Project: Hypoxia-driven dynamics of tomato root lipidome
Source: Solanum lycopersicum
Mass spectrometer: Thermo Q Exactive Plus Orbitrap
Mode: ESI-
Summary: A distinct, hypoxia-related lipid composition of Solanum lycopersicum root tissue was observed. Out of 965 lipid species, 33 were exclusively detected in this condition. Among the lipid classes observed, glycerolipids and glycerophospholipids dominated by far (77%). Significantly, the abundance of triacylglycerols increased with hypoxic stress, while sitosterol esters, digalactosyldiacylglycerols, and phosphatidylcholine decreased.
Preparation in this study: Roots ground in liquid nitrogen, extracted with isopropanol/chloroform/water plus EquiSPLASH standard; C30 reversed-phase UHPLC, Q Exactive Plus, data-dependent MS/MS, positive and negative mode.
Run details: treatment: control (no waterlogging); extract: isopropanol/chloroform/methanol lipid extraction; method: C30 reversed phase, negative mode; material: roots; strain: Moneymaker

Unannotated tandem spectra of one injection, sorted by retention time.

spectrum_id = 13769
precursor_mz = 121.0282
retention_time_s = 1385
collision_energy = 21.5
       m/z       Int.
   121.028        100
    94.028          7
END

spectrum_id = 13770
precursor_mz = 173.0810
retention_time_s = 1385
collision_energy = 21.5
       m/z       Int.
   173.081        100
   148.180          3
   129.878         12
   129.091          3
   127.112          3
   116.927          7
   115.919          7
   112.083          3
   111.080         45
   107.102          3
    99.924          6
    59.012          9
    53.015          3
END

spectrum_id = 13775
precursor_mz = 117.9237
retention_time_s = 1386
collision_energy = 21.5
       m/z       Int.
   117.927        100
   101.923          3
   100.924         11
    99.924         66
END

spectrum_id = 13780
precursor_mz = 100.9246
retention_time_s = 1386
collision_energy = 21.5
       m/z       Int.
   100.966          1
   100.932        100
   100.925         33
   100.902          1
   100.896          1
    99.924         37
END

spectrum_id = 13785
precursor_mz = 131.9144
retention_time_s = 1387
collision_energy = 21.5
       m/z       Int.
   115.919        100
   100.932          5
    99.924          7
    70.027          3
    70.023          3
END

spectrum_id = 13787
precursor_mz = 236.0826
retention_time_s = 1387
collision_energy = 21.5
       m/z       Int.
   236.083         29
   204.939         17
   203.941         17
   190.928         13
   178.040        100
   176.025         90
   174.009         39
   152.098          8
   145.930         11
   107.925         11
   103.919         28
    91.930         27
    69.996         56
    69.992         21
END

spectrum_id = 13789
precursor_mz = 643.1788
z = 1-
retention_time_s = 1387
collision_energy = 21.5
       m/z       Int.
   581.532          5
   312.862          5
   158.974        100
   115.919         46
   100.932         16
    70.898         15
    70.894          9
END

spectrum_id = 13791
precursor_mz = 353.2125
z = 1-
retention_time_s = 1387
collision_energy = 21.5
       m/z       Int.
   353.212        100
   167.859          2
    56.900          3
    52.991          3
END

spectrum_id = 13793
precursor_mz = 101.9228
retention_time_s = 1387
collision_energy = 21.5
       m/z       Int.
   101.923         72
    99.924        100
    71.046          7
    71.043         10
    71.038          6
END

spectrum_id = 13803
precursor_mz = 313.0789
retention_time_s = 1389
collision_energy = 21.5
       m/z       Int.
   297.048          5
   295.817          4
   255.232         10
   155.882          3
    91.021        100
    75.007         64
END

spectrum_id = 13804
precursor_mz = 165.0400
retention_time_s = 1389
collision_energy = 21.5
       m/z       Int.
   165.041         79
   149.008        100
   148.170          6
   121.065          6
   121.028         42
   116.925          5
    68.899         84
    68.895         54
    50.937          5
END

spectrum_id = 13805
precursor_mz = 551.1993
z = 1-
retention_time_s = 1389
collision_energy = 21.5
       m/z       Int.
   491.870          3
   259.850          3
   222.740          3
   205.860          2
   112.984        100
    70.075         25
    68.994         10
    61.036          2
    56.940          3
END

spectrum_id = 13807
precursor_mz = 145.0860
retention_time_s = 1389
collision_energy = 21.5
       m/z       Int.
   145.086          4
   116.927          4
   116.919         11
   115.919        100
   101.932          4
   101.059          6
   100.932         41
    99.924          5
    99.080          3
    83.049          5
END

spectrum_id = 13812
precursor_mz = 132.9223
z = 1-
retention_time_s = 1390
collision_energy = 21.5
       m/z       Int.
   132.922         19
   116.920          4
   115.919        100
   100.932          7
END

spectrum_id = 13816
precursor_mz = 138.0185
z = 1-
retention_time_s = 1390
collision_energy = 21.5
       m/z       Int.
   138.019        100
   108.021         11
    56.975          2
    54.934          2
END

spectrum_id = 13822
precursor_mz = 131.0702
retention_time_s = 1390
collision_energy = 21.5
       m/z       Int.
   131.070         50
   129.088          7
   113.925        100
   113.023          8
    99.924         24
    87.044         63
    85.064         20
    82.963          7
END

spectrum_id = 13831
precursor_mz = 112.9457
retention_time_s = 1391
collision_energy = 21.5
       m/z       Int.
    68.994        100
END

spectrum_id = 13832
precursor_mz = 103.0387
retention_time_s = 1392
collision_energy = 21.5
       m/z       Int.
   103.039         30
   100.924         11
    59.049         19
    57.033        100
END

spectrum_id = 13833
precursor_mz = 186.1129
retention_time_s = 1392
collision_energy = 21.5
       m/z       Int.
   186.113        100
   169.086          4
   158.892         12
   142.897          7
   139.889          2
   125.096         45
END

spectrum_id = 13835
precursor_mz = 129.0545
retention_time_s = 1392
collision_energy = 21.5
       m/z       Int.
   129.055         52
   122.884         23
    99.924         65
    85.087         21
    85.028        100
    77.888         21
END

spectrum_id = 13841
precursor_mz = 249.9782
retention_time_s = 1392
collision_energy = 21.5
       m/z       Int.
   222.795         41
   205.989         36
   204.980         60
   201.003         43
   103.919         94
    71.047         75
    71.044        100
    71.038         81
    69.003         34
END

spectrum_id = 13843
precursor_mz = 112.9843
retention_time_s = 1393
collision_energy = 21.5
       m/z       Int.
   112.984         10
    68.994        100
END

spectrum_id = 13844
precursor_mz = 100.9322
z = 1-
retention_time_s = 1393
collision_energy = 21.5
       m/z       Int.
   101.023          1
   100.967          1
   100.932        100
   100.925         35
   100.899          1
    99.924         33
END

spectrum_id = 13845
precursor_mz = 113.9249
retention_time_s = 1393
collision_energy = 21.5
       m/z       Int.
   113.925         97
    97.930         10
    69.998         88
    68.994        100
    59.049          4
    57.033          3
END

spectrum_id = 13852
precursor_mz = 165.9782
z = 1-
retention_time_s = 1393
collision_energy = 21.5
       m/z       Int.
   165.978        100
   158.002          2
   155.154          2
   145.170          2
   127.026          2
   114.133          2
END

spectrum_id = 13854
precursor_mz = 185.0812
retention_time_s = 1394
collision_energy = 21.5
       m/z       Int.
   185.082         61
   156.894        100
   141.904          8
   141.091         73
   140.899         62
   127.887          8
   125.096         33
   123.080         13
    70.881         35
END

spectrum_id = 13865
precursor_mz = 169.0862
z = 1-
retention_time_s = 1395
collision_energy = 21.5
       m/z       Int.
   169.086         37
   125.096        100
   125.060          9
   123.080          4
    97.064          6
    71.049         10
    68.946          3
    57.905          4
END

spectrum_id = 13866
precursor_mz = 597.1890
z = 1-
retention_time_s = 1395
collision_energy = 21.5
       m/z       Int.
   365.426          3
   351.406          3
   332.198          3
   328.700          3
   158.974        100
   115.919         51
   112.984         13
   100.932         22
END

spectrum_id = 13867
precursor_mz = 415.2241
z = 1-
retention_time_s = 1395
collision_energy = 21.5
       m/z       Int.
   286.865         17
    93.800         20
    87.618         18
    70.137         64
    70.133        100
    56.942         18
    53.297         19
END

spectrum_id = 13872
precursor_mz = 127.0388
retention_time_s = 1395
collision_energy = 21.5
       m/z       Int.
   127.039         77
    93.951         33
    83.049        100
END

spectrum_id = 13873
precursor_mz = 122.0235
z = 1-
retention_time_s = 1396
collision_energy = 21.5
       m/z       Int.
   122.023        100
   113.123          7
    94.028         41
    71.045         20
    71.041         27
    71.035          8
END

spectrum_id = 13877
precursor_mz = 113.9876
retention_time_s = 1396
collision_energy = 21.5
       m/z       Int.
   113.988         15
    97.930         16
    69.998         88
    68.994        100
    59.049          2
END

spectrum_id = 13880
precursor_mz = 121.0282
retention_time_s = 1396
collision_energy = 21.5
       m/z       Int.
   121.028        100
    94.028          5
    88.947          3
    65.001          2
END

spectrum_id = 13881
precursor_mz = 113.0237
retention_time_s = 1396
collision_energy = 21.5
       m/z       Int.
    68.994        100
END

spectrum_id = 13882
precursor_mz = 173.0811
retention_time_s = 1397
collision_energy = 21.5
       m/z       Int.
   173.081        100
   129.878         13
   129.091          5
   127.111          5
   123.918          3
   121.054          3
   116.927          9
   115.920          8
   111.080         43
    99.924          7
    59.012         12
    57.044          3
    57.033          3
END

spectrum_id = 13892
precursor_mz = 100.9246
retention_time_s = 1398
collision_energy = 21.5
       m/z       Int.
   100.967          2
   100.932        100
   100.925         36
    99.924         33
END

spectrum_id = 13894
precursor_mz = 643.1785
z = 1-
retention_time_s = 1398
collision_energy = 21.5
       m/z       Int.
   621.851          3
   235.239          2
   158.974        100
   115.919         53
   100.932         20
    73.033          2
END

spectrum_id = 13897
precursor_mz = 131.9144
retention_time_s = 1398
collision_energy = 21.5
       m/z       Int.
   115.919        100
   100.932          7
    99.924          7
END

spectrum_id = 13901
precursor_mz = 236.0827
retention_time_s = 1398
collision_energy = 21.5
       m/z       Int.
   236.083         27
   230.830          6
   204.940         13
   203.940         13
   190.927         13
   178.040        100
   176.025         71
   174.009         28
   146.937          6
   135.993          7
   107.925          7
   103.919         19
    91.930         18
    87.924          7
END

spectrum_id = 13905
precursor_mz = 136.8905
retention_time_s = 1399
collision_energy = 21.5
       m/z       Int.
   136.891        100
   114.061          3
    93.111          3
    93.044          5
    93.033         41
    71.047          7
    71.043          7
    71.038          6
END

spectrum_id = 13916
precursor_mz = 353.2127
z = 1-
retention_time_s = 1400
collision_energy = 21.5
       m/z       Int.
   353.212        100
   162.935          3
    97.121          2
    71.899          3
END

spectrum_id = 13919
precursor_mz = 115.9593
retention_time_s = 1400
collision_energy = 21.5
       m/z       Int.
    99.924        100
    70.897          4
END

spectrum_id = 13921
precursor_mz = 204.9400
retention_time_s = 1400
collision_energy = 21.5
       m/z       Int.
   204.940        100
   162.892         66
   161.894         11
   160.891         60
   158.952          7
    71.048          7
    71.045         16
    71.041         24
    71.035         10
END

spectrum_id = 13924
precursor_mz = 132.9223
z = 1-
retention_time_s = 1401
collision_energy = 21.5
       m/z       Int.
   132.922         19
   116.920          5
   115.919        100
   100.932          8
END

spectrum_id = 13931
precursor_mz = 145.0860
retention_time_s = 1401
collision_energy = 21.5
       m/z       Int.
   145.086          3
   116.927          4
   116.919         10
   115.919        100
   101.932          7
   101.059          4
   100.932         63
    99.924          4
    99.080          3
    83.049          4
    70.932          4
END

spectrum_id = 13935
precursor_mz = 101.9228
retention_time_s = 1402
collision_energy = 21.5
       m/z       Int.
   101.923         93
    99.924        100
END

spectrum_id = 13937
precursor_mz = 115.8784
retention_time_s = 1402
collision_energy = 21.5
       m/z       Int.
   115.877          4
    99.924        100
    71.041          7
END

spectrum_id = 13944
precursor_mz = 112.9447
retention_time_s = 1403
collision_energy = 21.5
       m/z       Int.
    68.994        100
END

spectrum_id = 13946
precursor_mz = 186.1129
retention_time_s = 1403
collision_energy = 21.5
       m/z       Int.
   186.113        100
   158.892         19
   142.897         11
   139.889          3
   125.096         48
    80.888          2
END

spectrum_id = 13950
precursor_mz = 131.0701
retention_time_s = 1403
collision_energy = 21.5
       m/z       Int.
   131.070         25
   113.925        100
   113.023          4
    99.924         31
    98.938          7
    87.044         26
    85.065          8
END

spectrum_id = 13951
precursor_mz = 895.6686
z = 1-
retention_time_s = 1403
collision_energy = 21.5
       m/z       Int.
   292.460         31
   196.558         33
   174.028         26
   117.932         23
   109.081         26
   104.616         27
    70.503         79
    70.499        100
END

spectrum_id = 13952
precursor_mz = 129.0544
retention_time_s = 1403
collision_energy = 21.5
       m/z       Int.
   129.054         38
   101.023         32
    99.924        100
    85.028         75
    84.937         30
    76.966         21
    70.987         89
    61.084         18
    50.019         15
END

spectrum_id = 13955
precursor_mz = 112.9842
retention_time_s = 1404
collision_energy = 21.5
       m/z       Int.
   112.984          9
    68.994        100
END

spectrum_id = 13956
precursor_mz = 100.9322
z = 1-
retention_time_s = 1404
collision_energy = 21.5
       m/z       Int.
   100.963          1
   100.932        100
   100.925         28
   100.898          1
    99.924         28
END

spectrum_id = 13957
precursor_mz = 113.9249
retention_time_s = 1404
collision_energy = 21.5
       m/z       Int.
   113.925        100
    97.930         12
    69.998         53
    68.994         60
    59.049          2
    57.033          1
END

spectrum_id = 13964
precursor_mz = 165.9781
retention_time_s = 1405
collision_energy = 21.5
       m/z       Int.
   165.978        100
    73.977          2
END

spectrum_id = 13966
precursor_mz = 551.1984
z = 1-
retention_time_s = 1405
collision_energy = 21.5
       m/z       Int.
   539.834          2
   524.511          3
   216.062          2
   112.984        100
    68.994         11
END

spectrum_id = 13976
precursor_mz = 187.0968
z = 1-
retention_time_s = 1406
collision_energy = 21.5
       m/z       Int.
   187.097        100
   184.163          2
   163.878          2
   159.893         23
   158.892         18
   143.898         15
   142.897         12
   125.096         42
    99.924          2
END

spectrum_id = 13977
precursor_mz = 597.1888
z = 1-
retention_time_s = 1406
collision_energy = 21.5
       m/z       Int.
   159.111          2
   158.974        100
   115.919         43
   112.984         13
   100.932         19
END

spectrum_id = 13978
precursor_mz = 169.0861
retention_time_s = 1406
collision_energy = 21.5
       m/z       Int.
   169.086         40
   126.099          3
   125.096        100
   125.059          6
    97.064          9
    84.115          3
    83.049          5
    71.049         13
    55.017          4
END
